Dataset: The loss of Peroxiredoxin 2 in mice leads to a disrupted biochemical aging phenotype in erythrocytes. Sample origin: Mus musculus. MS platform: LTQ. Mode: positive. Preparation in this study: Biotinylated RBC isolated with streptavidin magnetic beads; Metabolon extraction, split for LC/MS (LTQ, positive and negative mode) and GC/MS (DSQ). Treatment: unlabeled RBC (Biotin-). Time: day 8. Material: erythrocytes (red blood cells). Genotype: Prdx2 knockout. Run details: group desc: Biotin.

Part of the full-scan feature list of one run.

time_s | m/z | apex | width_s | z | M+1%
311 | 336.8 | 9.5e5 | 2 | - | -
311 | 336.2 | 2.0e5 | 3 | - | -
311 | 732.3 | 1.6e5 | 2 | 1 | 40
311 | 384.1 | 2.5e5 | 3 | 1 | 25
311 | 389.4 | 2.3e5 | 2 | - | -
312 | 340.9 | 4.7e5 | 2 | 1 | 23
312 | 646.2 | 3.5e5 | 3 | - | -
312 | 340.1 | 1.9e5 | 2 | - | -
312 | 991.7 | 1.4e5 | 1 | - | -
312 | 739.2 | 1.0e5 | 2 | - | -
312 | 324.3 | 2.5e7 | 2 | 1 | 23
312 | 646.9 | 3.6e6 | 2 | 1 | 37
312 | 346.3 | 2.2e6 | 2 | 1 | 22
312 | 746.3 | 1.7e6 | 2 | 1 | 41
312 | 669.3 | 1.5e6 | 2 | 1 | 37
312 | 377.5 | 3.2e5 | 2 | 1 | 28
312 | 322.5 | 3.0e5 | 2 | - | -
312 | 376.5 | 2.6e5 | 2 | - | -
312 | 345.3 | 2.1e5 | 2 | - | -
312 | 992.5 | 1.6e5 | 1 | - | -
312 | 763.8 | 1.3e5 | 2 | 1 | 70
312 | 645.3 | 1.2e5 | 2 | - | -
312 | 990.8 | 1.1e5 | 2 | - | -
312 | 321.3 | 9.6e4 | 3 | - | -
312 | 323.5 | 2.0e6 | 2 | - | -
312 | 383.0 | 2.7e5 | 2 | - | -
312 | 778.1 | 2.5e5 | 2 | 1 | 55
312 | 668.2 | 2.0e5 | 3 | - | -
313 | 394.5 | 2.1e5 | 4 | - | -
313 | 411.2 | 1.5e5 | 2 | - | -
313 | 826.4 | 1.0e5 | 2 | 1 | 83
313 | 425.8 | 9.5e4 | 3 | - | -
313 | 275.9 | 1.1e5 | 2 | - | -
314 | 760.4 | 1.9e5 | 2 | 1 | 36
314 | 278.1 | 1.2e5 | 2 | - | -
314 | 260.0 | 4.1e5 | 2 | 1 | 19
314 | 243.1 | 1.8e5 | 2 | - | -
314 | 297.2 | 1.8e5 | 2 | 1 | 24
314 | 292.0 | 1.7e5 | 2 | - | -
314 | 362.0 | 1.5e5 | 2 | 1 | 38
314 | 367.3 | 1.5e5 | 2 | - | -
314 | 358.0 | 1.0e5 | 1 | - | -
315 | 774.3 | 3.1e5 | 2 | 1 | 34
315 | 546.2 | 1.2e5 | 2 | 1 | 53
315 | 258.1 | 9.6e4 | 2 | - | -
315 | 417.3 | 3.2e5 | 2 | - | -
315 | 375.3 | 1.9e5 | 2 | - | -
315 | 445.3 | 1.7e5 | 5 | 1 | 34
315 | 826.3 | 1.6e5 | 3 | 1 | 55
315 | 411.6 | 1.2e5 | 7 | - | -
315 | 431.2 | 1.1e5 | 2 | - | -
315 | 806.8 | 1.0e5 | 3 | - | -
316 | 329.9 | 6.2e5 | 2 | 1 | 21
316 | 423.1 | 5.3e5 | 5 | 1 | 28
316 | 322.3 | 2.0e5 | 2 | 1 | 32
316 | 434.2 | 1.2e5 | 6 | - | -
316 | 752.3 | 9.7e4 | 2 | - | -
317 | 435.7 | 2.8e5 | 5 | - | -
317 | 329.2 | 2.2e5 | 1 | - | -
317 | 335.2 | 1.9e5 | 2 | - | -
317 | 313.0 | 1.8e5 | 2 | 1 | 35
317 | 857.5 | 1.6e5 | 4 | - | -
317 | 752.8 | 1.5e5 | 2 | 1 | 45
317 | 439.0 | 1.5e5 | 5 | - | -
317 | 747.3 | 1.2e5 | 2 | 1 | 41
317 | 372.0 | 1.1e5 | 5 | 1 | 41
317 | 422.4 | 1.0e5 | 4 | - | -
317 | 853.8 | 1.0e5 | 3 | - | -
317 | 435.1 | 4.8e5 | 3 | - | -
317 | 863.0 | 2.7e5 | 4 | 1 | 54
317 | 290.1 | 1.4e5 | 3 | - | -
317 | 439.9 | 1.3e5 | 3 | - | -
317 | 273.3 | 1.1e5 | 4 | - | -
318 | 279.1 | 7.1e5 | 1 | 1 | 17
318 | 859.0 | 4.1e5 | 4 | 1 | 54
318 | 441.3 | 3.8e5 | 4 | 1 | 27
318 | 301.2 | 2.0e5 | 1 | - | -
318 | 338.0 | 1.5e5 | 2 | 1 | 31
318 | 278.4 | 1.3e5 | 3 | - | -
318 | 718.9 | 1.3e5 | 3 | 1 | 54
318 | 295.4 | 1.1e5 | 2 | - | -
318 | 419.0 | 1.0e6 | 4 | 1 | 29
318 | 858.4 | 3.7e5 | 2 | - | -
318 | 274.1 | 5.6e5 | 2 | 1 | 21
318 | 257.1 | 2.9e5 | 2 | 1 | 22
318 | 477.9 | 2.5e5 | 5 | 1 | 32
318 | 435.0 | 2.4e5 | 3 | - | -
318 | 399.2 | 1.9e5 | 2 | - | -
318 | 306.0 | 1.8e5 | 2 | - | -
318 | 311.3 | 1.7e5 | 2 | 1 | 24
318 | 376.0 | 1.1e5 | 3 | - | -
318 | 386.1 | 9.7e4 | 2 | - | -
319 | 853.4 | 2.2e5 | 4 | 1 | 72
319 | 858.1 | 1.7e5 | 4 | - | -
319 | 305.3 | 1.1e5 | 2 | - | -
320 | 394.5 | 1.4e5 | 4 | - | -
321 | 811.3 | 2.2e5 | 6 | - | -
321 | 405.3 | 1.1e5 | 2 | 1 | 39
321 | 400.1 | 5.0e5 | 2 | - | -
321 | 290.0 | 1.8e5 | 1 | - | -
322 | 396.1 | 8.9e5 | 3 | 1 | 21
322 | 401.3 | 2.7e5 | 3 | 1 | 32
322 | 344.1 | 1.2e5 | 2 | - | -
322 | 550.7 | 1.8e5 | 2 | 1 | 51
322 | 380.1 | 1.7e5 | 2 | - | -
322 | 302.1 | 1.2e5 | 2 | - | -
322 | 288.1 | 1.0e5 | 2 | - | -
323 | 520.1 | 4.7e5 | 2 | 1 | 33
323 | 304.0 | 2.3e5 | 2 | 1 | 26
323 | 411.3 | 1.3e5 | 4 | - | -
324 | 214.3 | 1.8e5 | 2 | 1 | 17
325 | 352.0 | 2.0e5 | 2 | - | -
325 | 472.1 | 4.5e5 | 2 | 1 | 34
325 | 811.7 | 2.5e5 | 7 | - | -
325 | 400.1 | 1.4e5 | 2 | - | -
326 | 526.2 | 7.3e5 | 2 | 1 | 34
326 | 548.3 | 1.4e5 | 2 | - | -
326 | 812.5 | 5.4e5 | 9 | 1 | 53
326 | 470.1 | 4.1e5 | 2 | 1 | 24
326 | 544.2 | 3.0e5 | 2 | 1 | 35
326 | 475.4 | 9.6e4 | 2 | - | -
326 | 502.1 | 2.4e6 | 2 | 1 | 25
326 | 524.2 | 3.8e5 | 2 | 1 | 44
327 | 520.3 | 3.5e5 | 2 | 1 | 28
327 | 477.8 | 1.5e5 | 6 | - | -
327 | 542.2 | 1.5e5 | 2 | - | -
327 | 426.1 | 3.4e5 | 3 | 1 | 34
327 | 722.4 | 1.6e5 | 2 | 1 | 41
327 | 654.1 | 1.1e5 | 2 | - | -
327 | 766.4 | 1.0e5 | 2 | 1 | 51
328 | 678.4 | 1.7e5 | 2 | 1 | 34
328 | 414.1 | 8.0e5 | 1 | 1 | 24
328 | 458.2 | 5.9e5 | 2 | 1 | 36
328 | 546.3 | 3.4e5 | 2 | 1 | 32
328 | 528.1 | 2.7e5 | 1 | 1 | 36
328 | 590.3 | 2.5e5 | 2 | 1 | 40
328 | 530.2 | 1.9e5 | 1 | 1 | 39
328 | 634.4 | 1.8e5 | 2 | 1 | 46
328 | 318.1 | 1.7e5 | 3 | 1 | 28
328 | 382.2 | 1.3e5 | 1 | - | -
328 | 551.4 | 1.3e5 | 2 | 1 | 48
328 | 419.3 | 3.3e5 | 4 | - | -
328 | 463.3 | 3.1e5 | 2 | 1 | 34
328 | 507.4 | 2.2e5 | 2 | 1 | 30
328 | 370.1 | 1.7e5 | 2 | 1 | 35
328 | 413.5 | 1.1e5 | 4 | - | -
329 | 307.0 | 9.3e5 | 3 | 1 | 21
329 | 329.2 | 3.1e5 | 2 | - | -
329 | 365.8 | 3.0e5 | 2 | 1 | 29
329 | 323.3 | 2.7e5 | 2 | - | -
329 | 828.6 | 2.4e5 | 1 | 1 | 47
329 | 629.3 | 1.2e5 | 1 | - | -
329 | 322.3 | 1.0e5 | 2 | - | -
329 | 470.1 | 6.3e5 | 1 | 1 | 30
329 | 394.5 | 1.4e5 | 4 | - | -
329 | 418.7 | 1.1e5 | 3 | - | -
329 | 475.4 | 1.1e5 | 1 | - | -
329 | 504.2 | 1.2e5 | 2 | 1 | 42
331 | 496.3 | 3.4e5 | 2 | 1 | 36
331 | 518.3 | 1.3e5 | 2 | - | -
331 | 454.1 | 2.2e5 | 2 | 1 | 43
331 | 420.2 | 1.6e5 | 4 | 1 | 31
331 | 425.3 | 1.5e5 | 5 | - | -
331 | 477.5 | 9.4e4 | 2 | - | -
331 | 428.1 | 8.3e5 | 2 | 1 | 28
331 | 433.4 | 1.7e5 | 3 | 1 | 40
331 | 361.4 | 1.0e5 | 5 | - | -
332 | 362.0 | 4.1e5 | 3 | 1 | 24
332 | 160.9 | 1.2e5 | 38 | - | -
332 | 522.3 | 2.0e5 | 2 | 1 | 33
332 | 636.2 | 1.5e5 | 7 | - | -
332 | 345.1 | 1.4e5 | 3 | - | -
332 | 367.3 | 9.9e4 | 4 | - | -
333 | 530.2 | 9.2e5 | 2 | 1 | 30
333 | 834.5 | 5.1e5 | 2 | 1 | 49
333 | 768.5 | 3.5e5 | 2 | 1 | 51
333 | 480.1 | 2.8e5 | 2 | 1 | 35
333 | 544.3 | 1.8e5 | 2 | 1 | 42
333 | 552.3 | 1.6e5 | 2 | - | -
333 | 332.1 | 1.5e5 | 2 | 1 | 35
333 | 431.4 | 1.0e5 | 4 | - | -
333 | 518.3 | 5.0e5 | 2 | 1 | 35
333 | 837.6 | 3.1e5 | 2 | 1 | 45
333 | 469.4 | 2.2e5 | 2 | - | -
333 | 417.3 | 2.0e5 | 4 | - | -
333 | 815.5 | 1.8e5 | 11 | 1 | 63
333 | 805.1 | 1.1e5 | 3 | - | -
333 | 243.2 | 1.0e5 | 2 | - | -
333 | 496.4 | 7.5e5 | 2 | 1 | 35
333 | 356.2 | 1.7e5 | 4 | 1 | 31
333 | 811.0 | 1.7e5 | 4 | - | -
333 | 340.1 | 1.4e5 | 2 | - | -
334 | 464.1 | 4.3e5 | 3 | 1 | 40
334 | 336.3 | 1.1e5 | 2 | - | -
334 | 292.1 | 1.1e5 | 2 | - | -
334 | 463.5 | 9.5e4 | 4 | - | -
334 | 441.5 | 3.0e5 | 2 | - | -
334 | 130.2 | 1.1e5 | 47 | - | -
335 | 442.2 | 2.7e6 | 2 | 1 | 28
335 | 447.4 | 5.3e5 | 2 | 1 | 35
335 | 454.0 | 2.1e5 | 3 | - | -
335 | 805.3 | 1.9e5 | 3 | - | -
335 | 480.3 | 1.5e5 | 2 | - | -
335 | 522.4 | 1.3e5 | 2 | - | -
335 | 270.3 | 9.7e4 | 2 | - | -
335 | 346.1 | 1.8e5 | 2 | 1 | 29
336 | 806.5 | 1.8e5 | 3 | 1 | 56
336 | 828.5 | 1.1e5 | 3 | 1 | 50
337 | 703.4 | 2.1e5 | 4 | 1 | 70
337 | 412.0 | 1.5e5 | 3 | - | -
337 | 723.4 | 1.7e5 | 3 | - | -
337 | 725.5 | 1.6e5 | 3 | 1 | 49
337 | 404.1 | 1.2e5 | 2 | 1 | 26
338 | 456.1 | 1.5e7 | 2 | 1 | 26
338 | 461.4 | 3.2e6 | 2 | 1 | 26
338 | 439.2 | 8.7e5 | 2 | 1 | 32
338 | 498.0 | 5.1e5 | 2 | 1 | 28
338 | 899.7 | 2.3e5 | 2 | 1 | 45
338 | 891.8 | 2.1e5 | 3 | - | -
338 | 497.3 | 1.3e5 | 2 | - | -
339 | 895.7 | 9.4e4 | 2 | 1 | 77
339 | 394.5 | 2.4e5 | 2 | - | -
339 | 752.5 | 1.4e5 | 4 | 1 | 65
339 | 810.7 | 1.4e5 | 2 | - | -
339 | 753.0 | 1.0e5 | 4 | - | -
340 | 330.1 | 2.4e5 | 2 | 1 | 36
340 | 329.4 | 1.5e5 | 2 | - | -
340 | 454.0 | 1.5e5 | 4 | - | -
341 | 796.5 | 1.6e5 | 7 | 1 | 64
342 | 417.4 | 4.0e5 | 2 | 1 | 37
342 | 563.3 | 3.2e5 | 2 | 1 | 40
342 | 781.6 | 2.1e5 | 2 | - | -
342 | 426.1 | 2.1e5 | 2 | - | -
342 | 806.4 | 2.0e5 | 2 | - | -
342 | 411.8 | 1.8e5 | 2 | - | -
342 | 824.6 | 1.6e5 | 2 | 1 | 65
342 | 427.5 | 1.3e5 | 2 | - | -
342 | 431.4 | 1.3e5 | 2 | - | -
342 | 826.6 | 1.3e5 | 2 | - | -
342 | 783.8 | 1.2e5 | 2 | - | -
342 | 835.4 | 1.1e5 | 7 | - | -
342 | 822.6 | 1.0e5 | 8 | - | -
342 | 821.7 | 9.8e4 | 3 | - | -
342 | 818.5 | 4.6e5 | 4 | 1 | 52
342 | 470.1 | 2.6e6 | 2 | 1 | 33
342 | 511.9 | 1.0e5 | 2 | 1 | 39
342 | 754.5 | 1.0e5 | 5 | - | -
343 | 475.4 | 5.6e5 | 2 | 1 | 26
343 | 453.3 | 1.1e5 | 2 | - | -
343 | 411.3 | 1.6e5 | 6 | - | -
343 | 812.7 | 1.5e5 | 3 | - | -
343 | 811.7 | 1.2e5 | 2 | - | -
343 | 406.4 | 1.1e5 | 3 | - | -
344 | 546.4 | 1.3e5 | 2 | - | -
344 | 384.2 | 1.2e5 | 3 | - | -
344 | 810.2 | 1.2e5 | 5 | - | -
344 | 524.4 | 1.1e5 | 2 | 1 | 29
344 | 548.1 | 6.5e5 | 2 | 1 | 30
344 | 547.4 | 1.2e5 | 2 | - | -
345 | 804.5 | 2.2e5 | 5 | - | -
346 | 840.3 | 1.0e5 | 4 | - | -
347 | 440.1 | 4.8e5 | 2 | - | -
347 | 482.0 | 1.5e5 | 2 | - | -
347 | 782.5 | 3.0e5 | 4 | 1 | 47
347 | 805.5 | 2.1e5 | 6 | - | -
347 | 426.1 | 1.2e5 | 7 | - | -
347 | 839.3 | 1.1e5 | 3 | - | -
347 | 428.0 | 1.0e5 | 2 | - | -
347 | 483.6 | 2.7e5 | 3 | - | -
347 | 370.1 | 2.4e5 | 2 | - | -
347 | 371.2 | 1.0e5 | 2 | - | -
348 | 740.3 | 1.2e5 | 4 | 1 | 73
348 | 824.6 | 1.1e5 | 4 | 1 | 70
348 | 484.2 | 2.5e6 | 2 | 1 | 26
348 | 489.4 | 5.5e5 | 2 | 1 | 32
348 | 102.2 | 5.1e5 | 48 | - | -
348 | 526.0 | 1.4e5 | 2 | 1 | 29
350 | 411.9 | 1.5e5 | 6 | - | -
350 | 375.3 | 1.1e5 | 3 | - | -
350 | 370.1 | 4.4e5 | 2 | 1 | 25
352 | 834.4 | 1.1e5 | 13 | 1 | 66
352 | 838.5 | 1.0e5 | 10 | - | -
352 | 809.6 | 2.3e5 | 2 | - | -
352 | 860.5 | 1.6e5 | 2 | 1 | 63
352 | 181.0 | 1.2e5 | 9 | - | -
353 | 810.7 | 3.0e5 | 3 | - | -
353 | 411.4 | 2.1e5 | 2 | 1 | 31
353 | 812.5 | 1.9e5 | 5 | - | -
353 | 498.1 | 2.7e5 | 3 | 1 | 38
354 | 391.0 | 3.8e6 | 2 | 1 | 21
354 | 803.0 | 1.3e6 | 2 | 1 | 53
354 | 449.9 | 9.9e5 | 2 | 1 | 28
354 | 413.3 | 6.4e5 | 2 | 1 | 29
354 | 795.6 | 2.3e5 | 2 | - | -
354 | 449.3 | 1.9e5 | 3 | - | -
354 | 405.6 | 1.2e5 | 3 | - | -
354 | 422.1 | 1.1e5 | 3 | - | -
354 | 798.5 | 8.3e5 | 2 | 1 | 44
354 | 407.6 | 4.5e5 | 2 | 1 | 22
354 | 802.3 | 2.8e5 | 2 | - | -
354 | 406.4 | 2.2e5 | 2 | - | -
354 | 766.3 | 1.6e5 | 5 | 1 | 47
354 | 811.5 | 1.2e5 | 5 | - | -
354 | 823.9 | 1.0e5 | 2 | - | -
354 | 491.5 | 9.8e4 | 3 | - | -
354 | 825.6 | 9.7e4 | 5 | - | -
354 | 431.3 | 9.5e4 | 5 | - | -
356 | 388.0 | 1.5e5 | 2 | - | -
356 | 758.5 | 1.0e6 | 4 | 1 | 52
356 | 780.5 | 2.8e5 | 5 | 1 | 61
358 | 180.3 | 9.7e4 | 7 | - | -
359 | 338.4 | 1.4e5 | 2 | - | -
359 | 760.5 | 2.9e5 | 2 | 1 | 31
359 | 440.1 | 1.1e5 | 7 | - | -
359 | 701.5 | 1.0e5 | 2 | - | -
360 | 806.9 | 1.3e7 | 3 | - | -
360 | 453.9 | 1.4e6 | 5 | 1 | 24
360 | 801.5 | 3.5e5 | 4 | - | -
360 | 787.5 | 2.4e5 | 4 | - | -
360 | 786.5 | 2.3e5 | 4 | - | -
360 | 825.7 | 1.8e5 | 2 | - | -
360 | 820.7 | 1.3e5 | 2 | - | -
360 | 805.0 | 3.9e7 | 3 | - | -
360 | 412.8 | 6.3e5 | 4 | - | -
360 | 818.6 | 9.5e4 | 2 | - | -
361 | 395.1 | 3.8e7 | 3 | 1 | 21
361 | 408.4 | 2.2e5 | 4 | - | -
361 | 828.4 | 1.4e5 | 5 | - | -
361 | 799.7 | 1.3e5 | 3 | - | -
361 | 623.9 | 9.5e4 | 2 | - | -
361 | 623.2 | 9.4e4 | 3 | - | -
361 | 811.0 | 1.1e7 | 3 | 1 | 51
361 | 410.7 | 2.0e6 | 2 | - | -
361 | 808.7 | 9.7e5 | 4 | - | -
361 | 826.3 | 3.6e5 | 4 | - | -
361 | 800.6 | 1.3e5 | 3 | - | -
361 | 810.2 | 3.9e6 | 3 | - | -
361 | 784.6 | 2.9e5 | 2 | - | -
361 | 827.8 | 1.5e5 | 3 | - | -
361 | 621.4 | 1.5e5 | 3 | - | -
361 | 762.6 | 1.4e5 | 6 | - | -
361 | 748.3 | 1.1e5 | 4 | - | -
361 | 817.7 | 1.0e5 | 5 | - | -
362 | 417.3 | 1.0e6 | 5 | 1 | 28
362 | 788.5 | 5.3e5 | 3 | - | -
362 | 785.5 | 5.2e5 | 2 | - | -
362 | 409.4 | 4.6e5 | 4 | - | -
362 | 495.6 | 1.9e5 | 3 | - | -
362 | 453.3 | 2.8e5 | 3 | - | -
362 | 826.8 | 1.7e5 | 5 | - | -
363 | 160.9 | 1.7e5 | 8 | - | -
363 | 512.2 | 1.1e5 | 3 | 1 | 37
363 | 834.8 | 9.4e4 | 4 | - | -
363 | 359.3 | 3.2e5 | 13 | - | -
363 | 426.1 | 1.2e5 | 10 | - | -
364 | 803.9 | 3.0e5 | 2 | - | -
364 | 829.3 | 1.6e5 | 3 | - | -
366 | 174.9 | 5.1e5 | 11 | - | -
366 | 207.9 | 1.1e5 | 6 | - | -
366 | 833.3 | 9.5e4 | 3 | - | -
366 | 409.1 | 7.2e5 | 2 | - | -
366 | 411.7 | 4.6e5 | 4 | - | -
366 | 819.2 | 2.4e5 | 2 | - | -
366 | 819.7 | 2.0e5 | 2 | 1 | 47
366 | 813.5 | 1.1e5 | 2 | - | -
367 | 826.1 | 1.6e5 | 2 | 1 | 64
367 | 787.8 | 1.1e5 | 9 | - | -
367 | 824.1 | 1.0e5 | 4 | - | -
367 | 204.7 | 5.0e5 | 9 | - | -
367 | 177.0 | 3.1e5 | 14 | - | -
367 | 206.7 | 2.9e5 | 8 | - | -
367 | 186.9 | 1.0e5 | 7 | - | -
367 | 176.0 | 1.2e5 | 14 | - | -
368 | 174.3 | 1.6e5 | 3 | - | -
368 | 172.9 | 8.7e5 | 14 | - | -
368 | 102.2 | 4.4e5 | 26 | - | -
368 | 789.5 | 2.5e5 | 8 | - | -
368 | 204.0 | 1.3e5 | 6 | - | -
369 | 483.9 | 1.9e5 | 2 | - | -
370 | 813.1 | 1.4e5 | 3 | - | -
370 | 807.6 | 1.1e5 | 4 | - | -
371 | 148.9 | 7.1e5 | 8 | - | -
371 | 194.8 | 4.9e5 | 8 | - | -
371 | 167.0 | 1.7e5 | 52 | - | -
371 | 200.8 | 1.6e5 | 17 | - | -
371 | 180.7 | 1.5e6 | 8 | - | -
371 | 811.0 | 8.6e5 | 2 | 1 | 68
371 | 826.5 | 2.8e5 | 2 | 1 | 72
371 | 825.5 | 1.9e5 | 2 | - | -
371 | 391.0 | 1.8e5 | 15 | - | -
371 | 828.7 | 1.5e5 | 4 | - | -
371 | 824.4 | 1.3e5 | 1 | - | -
371 | 823.6 | 1.2e5 | 2 | - | -
371 | 431.4 | 9.4e4 | 3 | - | -
373 | 811.4 | 3.8e5 | 4 | - | -
373 | 206.1 | 1.6e5 | 3 | - | -
373 | 302.1 | 1.0e5 | 5 | - | -
373 | 666.2 | 1.4e5 | 2 | 1 | 47
373 | 413.1 | 1.1e5 | 2 | - | -
373 | 833.4 | 1.1e5 | 5 | - | -
